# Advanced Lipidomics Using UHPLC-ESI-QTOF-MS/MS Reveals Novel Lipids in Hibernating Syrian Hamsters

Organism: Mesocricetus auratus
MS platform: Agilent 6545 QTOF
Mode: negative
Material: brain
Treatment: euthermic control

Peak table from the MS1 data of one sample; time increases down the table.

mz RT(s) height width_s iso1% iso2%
893.622 653 4.8e3 12 70 -
226.163 653 7.4e2 19 - -
919.637 654 1.2e3 12 - -
842.585 654 9.2e2 13 - -
965.547 654 7.2e2 12 - -
870.621 655 9.0e2 15 64 -
895.625 655 1.4e3 11 - -
804.555 655 1.3e3 11 52 -
173.081 656 7.2e2 36 - -
517.297 659 1.4e3 26 - -
165.040 660 1.2e3 12 - -
232.170 660 7.3e2 42 - -
1022.566 660 2.2e3 15 - -
1192.278 660 9.5e2 8 59 -
304.047 660 8.0e2 5 - -
800.559 661 1.5e3 9 54 -
758.569 661 7.8e2 16 60 -
828.610 662 9.2e2 16 81 -
1105.574 662 7.5e2 12 - -
223.027 662 4.3e3 12 22 17
997.012 662 1.5e3 123 - -
313.077 663 1.5e3 12 - -
968.617 663 1.4e3 14 55 -
730.538 663 1.3e3 10 - -
940.564 663 5.2e3 12 57 17
1028.539 663 1.6e3 8 - -
906.633 663 1.4e3 16 - -
1023.570 663 1.3e3 13 - -
178.944 663 8.7e2 9 - -
861.543 663 8.0e2 13 - -
516.301 663 7.8e2 26 - -
1104.569 664 1.4e3 13 - -
812.291 664 7.6e2 12 - -
239.062 664 3.0e3 17 - -
946.537 664 2.5e3 10 50 20
132.922 664 1.1e3 29 - -
834.520 664 7.7e2 18 - -
864.534 665 5.4e3 11 52 21
808.526 665 1.3e3 8 - -
907.637 665 9.4e2 17 - -
758.487 665 7.6e2 10 63 51
972.641 665 2.1e3 7 65 34
443.259 665 1.8e3 35 - -
884.556 665 1.5e3 10 43 -
966.558 665 9.1e2 11 - -
703.538 666 1.2e3 9 - -
622.270 666 7.3e2 7 - -
887.617 667 1.6e3 17 - -
1050.619 667 7.8e2 13 - -
470.277 667 4.1e3 62 35 13
101.933 667 2.8e3 93 - -
1029.542 667 1.0e3 10 - -
156.942 667 1.0e3 15 - -
841.603 668 3.1e3 11 52 -
1472.148 668 9.3e2 5 117 -
482.298 668 1.4e3 29 - -
844.579 668 1.3e3 12 57 -
407.186 668 8.1e2 13 - -
582.369 669 1.5e3 14 50 -
754.560 669 1.0e3 17 - -
475.405 669 7.7e2 18 - -
115.920 669 1.8e3 77 - -
442.264 669 7.5e2 22 - -
853.621 670 2.2e3 7 36 -
769.557 670 1.7e3 8 - -
994.640 670 4.0e3 7 58 21
956.560 670 3.5e3 7 - -
1098.625 670 1.2e3 5 58 -
815.618 670 1.2e3 7 - -
867.602 670 8.0e2 8 87 -
1140.613 670 7.9e2 6 73 -
483.301 670 7.2e2 8 - -
816.617 671 5.3e3 7 51 18
898.676 671 4.2e3 7 52 18
934.619 671 2.7e3 6 50 -
1016.623 671 2.5e3 7 59 -
850.544 671 2.3e3 8 50 104
1038.563 671 1.5e3 6 53 34
1082.789 671 1.4e3 7 - -
519.281 671 1.4e3 34 - -
854.577 671 1.3e3 7 66 -
1120.566 671 7.5e2 5 69 -
383.351 671 7.4e2 7 - -
855.632 671 5.7e3 7 - -
852.618 671 4.3e3 7 - -
768.553 671 3.5e3 8 - -
869.648 671 1.3e3 7 - -
253.216 671 9.6e2 32 - -
900.559 671 9.6e2 7 - -
870.645 672 4.9e3 7 48 15
1048.805 672 2.3e3 7 67 29
1062.820 672 2.1e3 7 66 33
299.258 672 1.1e3 29 - -
700.585 672 9.7e2 3 - -
353.211 672 7.9e2 8 - -
812.567 672 7.6e2 5 - -
957.563 672 1.9e3 7 44 -
1096.804 672 1.7e3 6 59 -
1110.819 672 1.1e3 7 59 -
1090.847 672 9.3e2 8 - -
1054.884 672 8.9e2 7 81 -
1564.175 672 8.6e2 4 115 63
1076.834 673 1.9e3 7 69 27
1083.793 673 9.4e2 6 - -
790.310 673 7.3e2 25 - -
896.659 673 3.9e3 5 59 -
840.574 673 1.0e3 26 - -
306.217 673 1.0e3 20 - -
102.932 673 9.3e2 36 - -
872.503 673 8.7e2 9 - -
1498.164 674 5.3e3 5 93 51
1020.656 674 2.3e3 7 57 -
878.555 674 1.7e3 5 58 -
1122.820 674 1.2e3 4 76 -
730.289 674 1.1e3 13 - -
841.632 674 1.0e3 4 - -
710.565 674 7.7e2 17 - -
842.632 674 4.3e3 5 43 16
928.583 674 4.0e3 5 65 -
881.648 674 3.7e3 5 - -
924.692 674 2.8e3 5 57 -
1054.555 674 2.6e3 11 63 21
648.286 674 2.2e3 24 - -
1088.836 674 1.9e3 4 55 -
1108.806 674 1.2e3 4 - -
822.627 674 1.2e3 5 61 -
895.662 674 1.1e3 5 - -
928.671 674 8.2e2 4 - -
355.284 674 7.4e2 19 - -
221.153 674 7.2e2 17 - -
892.554 675 2.7e3 9 26 -
1074.820 675 1.8e3 4 81 -
566.283 675 1.7e3 11 - -
1102.851 675 1.3e3 4 64 -
708.307 675 1.2e3 11 - -
880.592 675 1.0e3 5 85 -
1136.557 675 1.0e3 13 64 -
1136.835 675 1.0e3 4 82 -
866.505 675 9.4e2 11 56 -
544.300 675 7.6e2 11 - -
811.526 675 2.7e3 9 38 -
703.550 675 2.4e3 9 - -
960.635 675 1.6e3 7 55 -
1042.638 675 1.5e3 6 66 -
756.554 675 8.6e2 10 - -
327.181 675 7.6e2 29 - -
916.552 676 2.6e3 10 43 -
1454.093 676 2.1e3 6 108 54
779.578 676 1.7e3 9 - -
1522.162 676 1.6e3 4 103 -
626.304 676 1.4e3 9 - -
341.269 676 8.9e2 56 - -
893.526 676 8.0e2 11 - -
649.289 676 7.5e2 23 - -
1548.179 676 3.2e3 4 108 58
784.502 676 1.8e3 10 - -
1476.074 676 1.7e3 7 90 -
194.081 676 8.7e2 26 - -
824.523 677 1.3e3 9 49 -
906.534 677 1.0e3 11 - -
786.503 677 8.4e2 12 - -
857.545 677 8.4e2 5 - -
1292.085 677 5.4e3 5 85 43
1316.085 677 3.8e3 5 87 38
1478.091 677 3.6e3 5 79 47
904.742 677 3.4e3 6 61 28
1500.075 677 2.3e3 6 105 95
650.301 677 1.9e3 8 - -
862.694 677 1.4e3 5 63 -
568.298 677 1.3e3 8 - -
1582.078 677 7.7e2 4 95 -
876.711 678 4.4e3 6 68 29
835.541 678 2.4e3 9 40 -
785.505 678 1.0e3 11 - -
848.529 678 9.8e2 7 69 -
890.726 678 5.3e3 6 66 28
610.539 678 5.0e3 7 53 -
870.758 678 4.8e3 6 66 23
158.974 678 4.3e3 7 16 -
592.528 678 2.0e3 6 43 -
884.773 678 1.9e3 6 61 -
1150.083 678 1.2e3 4 95 -
1524.076 678 1.1e3 5 80 56
830.689 678 1.0e3 6 60 -
644.461 679 5.4e3 6 54 106
996.552 679 5.0e3 7 52 23
648.567 679 3.8e3 6 - -
584.541 679 3.5e3 6 43 -
130.943 679 3.0e3 7 - -
696.576 679 1.4e3 8 66 -
663.569 679 1.3e3 8 - -
607.541 679 1.2e3 6 - -
846.791 679 1.1e3 7 68 -
666.511 679 9.8e2 6 - -
930.538 679 9.8e2 8 - -
644.505 679 9.1e2 6 - -
591.532 679 8.0e2 5 - -
1078.554 679 2.1e3 7 69 33
654.566 679 1.8e3 6 48 -
646.503 679 1.8e3 6 46 66
780.557 679 1.6e3 7 50 -
626.308 679 1.4e3 4 - -
664.516 679 1.3e3 5 - -
628.320 679 1.3e3 7 - -
640.551 679 1.1e3 8 53 -
684.523 679 1.1e3 6 62 -
638.571 679 1.0e3 6 - -
732.304 679 1.0e3 7 - -
710.322 679 1.0e3 7 - -
608.556 679 9.9e2 5 - -
632.543 679 8.5e2 6 - -
668.546 679 7.2e2 5 - -
525.467 680 3.0e3 8 54 -
1160.556 680 8.2e2 7 - -
859.730 680 8.1e2 5 - -
609.547 680 7.3e2 6 - -
665.570 680 2.4e3 7 - -
803.643 680 9.8e2 9 - -
612.541 680 9.2e2 6 - -
722.594 680 8.1e2 4 - -
802.639 681 8.9e2 5 - -
126.058 681 1.9e3 28 - -
692.598 681 1.0e3 7 - -
794.569 682 3.4e3 6 - -
511.016 682 1.3e3 9 - -
1145.654 682 8.8e2 5 - -
656.548 682 8.4e2 7 - -
981.649 682 4.4e3 5 49 20
858.556 682 2.9e3 10 53 -
1063.651 682 1.9e3 5 47 -
940.563 682 1.2e3 5 - -
638.536 682 8.2e2 9 - -
635.504 683 8.5e2 5 - -
303.231 683 8.5e2 14 - -
764.559 683 2.5e3 5 - -
861.484 683 1.6e3 5 - -
651.476 683 1.3e3 7 50 -
527.446 683 1.0e3 42 - -
798.563 683 1.0e3 7 - -
101.060 683 8.9e2 17 - -
839.501 683 8.6e2 3 - -
154.946 683 8.1e2 14 - -
429.014 683 7.6e2 10 - -
149.978 683 7.4e2 11 - -
905.613 684 1.4e3 4 - -
596.529 684 1.0e3 9 53 -
860.568 684 9.9e2 11 - -
918.583 684 9.1e2 5 70 -
156.942 684 8.9e2 12 - -
1230.620 684 8.9e2 5 - -
247.978 684 7.6e2 15 - -
1148.618 684 2.3e3 5 63 27
757.499 684 1.2e3 5 - -
925.659 684 1.2e3 5 46 -
943.487 684 1.0e3 5 - -
457.276 684 7.9e2 8 - -
884.562 684 7.9e2 4 55 -
879.566 684 7.3e2 7 - -
447.270 684 7.3e2 5 - -
843.657 685 3.4e3 5 69 22
924.590 685 1.3e3 6 - -
1060.643 685 1.1e3 6 63 -
862.488 685 9.0e2 4 - -
1006.593 685 8.4e2 4 - -
110.991 685 8.2e2 15 - -
1190.607 685 8.1e2 6 - -
960.568 685 8.0e2 5 - -
353.214 685 7.9e2 4 - -
960.636 685 7.8e2 3 - -
978.641 685 2.5e3 7 62 -
582.368 685 1.1e3 8 44 -
593.019 685 9.6e2 10 - -
482.298 685 9.6e2 7 - -
976.635 685 9.2e2 3 - -
1042.639 685 9.1e2 4 - -
938.653 686 3.3e3 5 - -
834.605 686 3.0e3 5 - -
393.317 686 1.2e3 24 - -
703.565 686 1.1e3 4 - -
725.555 686 9.3e2 4 - -
667.598 686 4.5e3 7 39 11
519.278 686 2.1e3 27 - -
910.622 686 2.0e3 4 56 34
987.589 686 8.6e2 12 - -
1021.659 686 7.9e2 3 - -
879.635 686 7.4e2 4 - -
515.446 687 9.6e2 7 - -
221.153 687 8.3e2 20 - -
885.641 687 4.5e3 5 59 24
964.669 687 3.6e3 4 58 24
936.638 687 1.9e3 4 68 -
1046.672 687 1.4e3 4 57 -
905.649 687 1.1e3 3 - -
1068.645 687 8.9e2 2 - -
127.075 687 7.9e2 10 - -
803.580 688 1.5e3 5 38 -
1174.633 688 2.7e3 10 - -
677.490 688 1.6e3 4 - -
582.387 688 1.3e3 3 - -
854.650 688 8.2e2 3 - -
888.504 688 8.0e2 7 - -
909.659 688 7.9e2 3 - -
868.612 689 4.6e3 4 47 21
656.582 689 1.8e3 4 47 -
850.557 689 1.5e3 5 56 -
661.521 689 1.4e3 5 57 42
914.601 689 1.0e3 5 - -
932.558 689 8.9e2 3 - -
969.503 689 8.6e2 7 - -
839.637 689 8.6e2 4 - -
836.615 689 8.2e2 5 - -
884.575 689 7.5e2 5 - -
867.596 689 7.2e2 17 - -
1026.605 689 8.8e2 9 - -
1093.634 690 4.4e3 9 - -
525.467 690 2.1e3 4 32 -
866.650 690 1.2e3 5 69 -
944.601 690 1.1e3 9 67 -
405.285 690 1.1e3 13 - -
886.578 690 9.8e2 6 62 -
836.566 690 9.4e2 8 - -
520.281 690 7.7e2 12 - -
932.645 690 3.3e3 4 53 23
773.584 690 1.3e3 5 - -
800.542 690 1.2e3 5 - -
157.122 690 9.2e2 16 - -
951.610 690 8.7e2 7 - -
383.173 690 8.6e2 11 - -
845.637 691 8.7e2 4 - -
205.159 691 8.6e2 16 - -
1664.179 691 8.4e2 2 92 -
817.579 691 4.8e3 16 - -
988.636 691 4.6e3 4 58 22
1634.229 691 2.0e3 5 94 59
922.658 691 1.8e3 5 63 -
1582.176 691 1.6e3 4 115 57
783.514 691 1.4e3 9 54 -
879.550 691 1.1e3 7 64 -
677.570 691 1.0e3 3 - -
871.620 691 9.8e2 8 - -
1070.638 691 8.4e2 3 - -
1032.609 691 7.5e2 8 - -
892.549 691 7.4e2 4 - -
778.613 691 7.2e2 4 - -
904.579 692 2.6e3 14 - -
1040.579 692 2.0e3 5 62 -
986.585 692 1.2e3 7 - -
772.585 692 1.2e3 5 - -
950.606 692 1.2e3 9 - -
852.530 692 8.2e2 3 - -
822.580 692 3.9e3 5 - -
1175.636 692 1.8e3 9 36 -
1094.636 692 1.6e3 10 35 -
887.500 692 1.4e3 9 - -
675.565 692 9.7e2 4 - -
102.964 692 7.7e2 4 - -
878.638 693 3.8e3 4 46 -
788.557 693 2.8e3 4 52 -
824.580 693 1.8e3 12 - -
850.601 693 1.6e3 9 - -
1122.580 693 9.2e2 4 61 -
1216.621 693 7.6e2 7 - -
818.575 693 5.1e3 4 51 -
1256.635 693 7.8e2 8 - -
715.973 693 7.5e2 5 - -
676.585 694 4.9e3 5 43 -
869.672 694 3.0e3 3 54 -
1036.641 694 2.6e3 5 60 -
461.334 694 1.2e3 17 - -
900.576 694 1.2e3 4 - -
965.998 694 7.4e2 10 - -
799.593 695 1.9e3 5 53 -
905.583 695 1.5e3 17 - -
1118.643 695 1.1e3 4 72 -
947.578 695 1.1e3 17 - -
983.017 695 2.9e3 12 - -
996.656 695 2.8e3 4 61 32
1518.190 695 2.3e3 3 90 40
1018.638 695 2.3e3 3 42 -
936.635 695 1.6e3 4 67 -
900.689 695 1.1e3 3 - -
1056.900 695 1.0e3 2 - -
951.677 695 8.9e2 3 - -
679.558 695 8.4e2 2 - -
921.564 695 7.9e2 10 - -
456.280 695 7.4e2 4 - -
990.562 696 4.2e3 4 53 19
854.632 696 3.3e3 5 52 -
844.596 696 3.0e3 5 43 -
470.301 696 2.0e3 17 - -
802.513 696 1.2e3 4 - -
666.296 696 1.0e3 4 - -
212.063 696 9.7e2 12 - -
713.533 696 7.4e2 2 - -
877.606 696 5.1e3 4 60 20
864.571 696 4.6e3 18 53 -
932.612 696 2.7e3 4 69 -
796.556 696 2.1e3 4 72 38
1072.566 696 2.0e3 4 54 -
1544.206 696 1.5e3 2 76 -
